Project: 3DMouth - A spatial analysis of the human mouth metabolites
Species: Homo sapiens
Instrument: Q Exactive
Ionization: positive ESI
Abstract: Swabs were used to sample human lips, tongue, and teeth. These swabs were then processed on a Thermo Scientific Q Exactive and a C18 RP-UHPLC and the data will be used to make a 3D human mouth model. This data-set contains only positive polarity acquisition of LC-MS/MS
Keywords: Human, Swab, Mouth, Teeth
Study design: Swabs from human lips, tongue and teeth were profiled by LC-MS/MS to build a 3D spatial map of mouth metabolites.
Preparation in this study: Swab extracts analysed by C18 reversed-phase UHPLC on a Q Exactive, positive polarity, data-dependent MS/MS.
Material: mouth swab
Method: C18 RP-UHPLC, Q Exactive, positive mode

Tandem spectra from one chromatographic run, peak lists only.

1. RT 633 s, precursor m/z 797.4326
87.045:4 89.061:14 91.058:5 95.016:8 103.076:100 104.080:5 133.088:7 147.047:8 147.101:20 225.047:5 299.061:6

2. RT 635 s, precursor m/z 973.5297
87.045:4 89.061:11 91.058:4 95.016:5 103.076:100 104.079:5 133.088:5 147.049:5 147.101:17 225.046:5 299.061:4

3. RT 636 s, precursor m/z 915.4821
87.045:4 89.060:10 95.016:6 103.076:100 104.080:5 133.088:4 147.047:7 147.101:19 225.046:5

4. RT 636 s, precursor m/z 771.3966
89.060:13 91.058:6 95.016:7 103.076:100 104.080:4 133.088:9 147.047:9 147.101:17 167.056:6 225.042:9 255.232:11 309.278:6

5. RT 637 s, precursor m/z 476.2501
111.046:14 155.070:100 156.076:8 173.081:23 200.237:84 201.240:20 217.107:19 389.187:12 433.206:69 434.219:14

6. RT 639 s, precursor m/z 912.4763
89.060:12 91.058:5 95.016:7 103.076:100 104.080:6 133.088:5 147.049:5 147.103:20 225.043:7 299.062:5

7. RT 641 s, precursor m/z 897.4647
87.044:4 89.060:12 95.016:7 103.076:100 104.079:5 133.088:4 147.047:7 147.102:21 225.043:6 299.061:4 309.279:5

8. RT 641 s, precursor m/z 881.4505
87.045:5 89.060:11 91.058:6 95.017:8 103.076:100 104.080:6 133.086:6 147.047:8 147.101:19 167.055:4 225.043:6 299.061:4

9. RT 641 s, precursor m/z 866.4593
87.045:4 89.060:10 91.059:5 95.017:7 103.076:100 104.080:5 133.088:7 147.047:9 147.102:19 167.056:5 225.047:6 299.062:5

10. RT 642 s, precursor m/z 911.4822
87.045:4 89.060:10 95.017:7 103.076:100 104.080:6 133.088:6 147.049:7 147.104:17 225.046:7

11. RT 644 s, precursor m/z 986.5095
89.060:11 95.017:4 103.076:100 104.079:6 147.049:6 147.101:16 225.046:5

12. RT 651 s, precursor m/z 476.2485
90.978:21 155.070:36 173.083:10 200.237:100 201.240:24 217.110:7 433.207:13

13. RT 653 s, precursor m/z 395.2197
116.974:30 116.986:17 131.002:19 145.017:20 157.018:17 158.997:30 173.011:47 174.992:68 177.008:46 187.029:21 189.006:84 191.023:19 203.024:24 331.177:78 333.180:26 349.188:100 351.185:30 367.205:34

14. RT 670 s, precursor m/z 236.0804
84.960:11 111.045:9 155.070:52 155.976:8 163.027:24 169.933:29 173.083:9 181.039:10 183.912:19 193.100:8 201.922:22 203.938:18 213.922:100 214.086:18 214.923:9 219.933:9 231.933:12 236.080:69

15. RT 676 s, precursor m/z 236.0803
84.961:5 111.045:6 113.964:9 155.070:30 163.027:11 169.933:22 172.980:5 173.083:7 183.912:20 193.099:5 201.922:19 203.938:18 213.922:100 214.085:10 214.923:10 219.936:7 231.933:17 236.080:25

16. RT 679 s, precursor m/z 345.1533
101.068:4 155.061:5 155.072:25 173.083:30 253.883:6 318.339:5 322.866:7 336.811:4 345.152:100

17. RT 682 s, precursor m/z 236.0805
111.046:5 113.965:5 155.070:21 163.030:10 169.933:26 173.081:8 183.915:22 185.930:5 193.100:6 201.922:26 203.938:20 213.922:100 214.089:5 214.923:9 219.933:8 226.897:5 231.937:19 236.084:27

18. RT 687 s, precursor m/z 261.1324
83.050:10 84.961:8 111.044:21 113.965:8 127.076:5 149.024:31 155.070:100 156.076:10 173.081:40 206.890:8 217.109:5 224.901:12 237.886:4 237.908:30 256.891:10

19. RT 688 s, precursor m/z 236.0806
84.961:5 111.044:7 155.070:22 163.030:10 169.933:26 173.083:11 183.912:18 185.928:8 193.100:6 201.923:23 203.938:21 213.922:100 214.085:7 214.926:10 217.111:5 219.933:13 231.937:18 236.080:27

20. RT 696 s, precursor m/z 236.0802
111.045:4 155.070:19 163.030:8 169.933:27 173.081:8 183.915:17 185.928:6 201.922:20 203.938:23 213.922:100 214.089:8 214.923:7 219.933:11 231.933:19 236.080:27

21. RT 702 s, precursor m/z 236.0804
111.046:5 155.070:21 163.028:9 169.933:26 173.083:6 183.912:19 185.929:6 193.100:5 201.923:21 203.938:22 213.922:100 214.089:6 214.923:12 219.933:13 231.933:18 236.080:23

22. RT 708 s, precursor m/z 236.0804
111.045:5 155.070:24 156.076:4 163.030:6 169.933:25 173.081:8 183.912:19 185.930:6 201.922:23 203.938:21 213.922:100 214.085:9 214.926:6 219.933:10 231.933:15 236.080:26

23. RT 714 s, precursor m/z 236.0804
101.061:4 111.045:7 155.070:28 163.027:10 169.933:22 173.083:10 183.912:16 185.930:5 193.100:4 201.926:24 203.938:19 213.922:100 214.089:8 214.927:7 219.933:9 231.933:16 236.080:25

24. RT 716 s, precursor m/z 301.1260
84.961:6 101.966:4 133.103:5 202.763:5 224.901:11 251.889:26 254.852:6 254.891:6 256.855:5 279.882:9 301.126:100

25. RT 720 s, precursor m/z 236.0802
111.046:6 155.070:22 156.076:5 163.030:9 169.933:19 173.081:13 183.912:19 185.931:6 201.923:22 203.938:24 213.922:100 214.089:8 214.927:7 217.110:6 219.934:9 231.933:20 236.080:36
